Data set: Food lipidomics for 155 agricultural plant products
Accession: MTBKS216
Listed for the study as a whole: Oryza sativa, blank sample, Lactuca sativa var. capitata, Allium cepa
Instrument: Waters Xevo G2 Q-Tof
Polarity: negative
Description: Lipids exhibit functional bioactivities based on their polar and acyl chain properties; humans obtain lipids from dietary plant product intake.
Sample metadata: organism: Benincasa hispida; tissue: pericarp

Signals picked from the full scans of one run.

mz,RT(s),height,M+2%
118.923,141,2.1e2,-
322.717,142,2.4e2,-
753.449,142,4.3e2,-
137.005,142,2.6e2,-
116.927,142,1.8e2,-
119.024,143,2.3e2,-
146.967,143,2.3e2,-
199.804,143,5.3e2,-
261.889,144,5.3e2,-
438.060,144,2.6e2,-
162.842,144,2.8e2,-
101.931,144,4.2e2,-
144.884,144,3.2e2,-
440.053,144,2.7e2,-
634.415,144,2.4e2,-
320.717,145,3.2e2,-
318.718,145,1.7e2,-
671.463,145,2.9e2,-
107.024,145,2.1e2,-
755.428,145,2.5e2,-
278.223,145,2.1e2,-
322.720,145,2.8e2,-
782.446,146,2.8e2,-
646.423,146,1.9e2,-
320.710,147,5.4e2,-
121.040,147,3.2e2,-
278.216,147,2.4e2,-
101.936,147,2.6e2,-
645.416,147,6.0e2,-
162.838,147,3.1e2,-
123.056,147,2.6e2,-
554.184,147,2.5e2,-
243.897,147,2.2e2,-
592.164,147,2.2e2,-
467.297,147,1.9e2,-
201.805,147,2.3e2,-
124.055,147,1.7e2,-
160.843,148,3.1e2,-
635.423,148,2.5e2,-
200.856,148,1.9e2,-
146.965,148,1.8e2,-
651.410,148,3.6e2,-
610.374,148,3.3e2,-
144.923,148,2.9e2,-
142.885,148,2.1e2,-
255.821,149,4.9e2,-
671.461,149,2.0e2,-
636.423,149,4.0e2,-
137.012,149,3.0e2,-
106.040,149,1.9e2,-
693.463,149,1.8e2,-
107.025,149,5.3e2,-
261.891,149,4.6e2,-
148.051,149,1.9e2,-
651.416,150,5.0e2,-
121.039,150,2.1e2,-
144.881,150,2.5e2,-
322.719,151,3.9e2,-
695.472,151,3.2e2,-
162.840,151,2.0e2,-
263.891,151,2.5e2,-
760.250,151,2.0e2,-
245.893,151,1.7e2,-
255.821,152,5.7e2,-
146.969,152,1.8e2,-
159.981,152,2.0e2,-
101.935,152,3.0e2,-
160.840,152,2.8e2,-
159.971,152,1.7e2,-
465.298,153,3.2e2,-
669.454,153,2.2e2,-
610.378,153,2.3e2,-
130.042,153,2.0e2,-
259.817,153,2.4e2,-
144.879,153,1.7e2,-
136.050,154,2.0e2,-
259.814,154,2.0e2,-
671.470,154,3.0e2,-
634.409,155,2.4e2,-
160.841,156,3.2e2,-
263.885,156,2.8e2,-
123.056,156,2.5e2,-
146.966,156,1.8e2,-
841.480,156,2.0e2,-
320.715,157,3.1e2,-
243.899,157,2.7e2,-
223.841,157,2.4e2,-
324.718,157,2.4e2,-
130.045,157,2.0e2,-
160.844,157,2.0e2,-
142.884,157,3.0e2,-
137.010,157,2.0e2,-
200.860,157,1.8e2,-
136.053,157,1.8e2,-
671.473,158,2.7e2,-
865.509,158,2.5e2,-
144.924,158,2.4e2,-
695.466,158,1.8e2,-
853.505,158,3.0e2,-
107.027,158,2.2e2,-
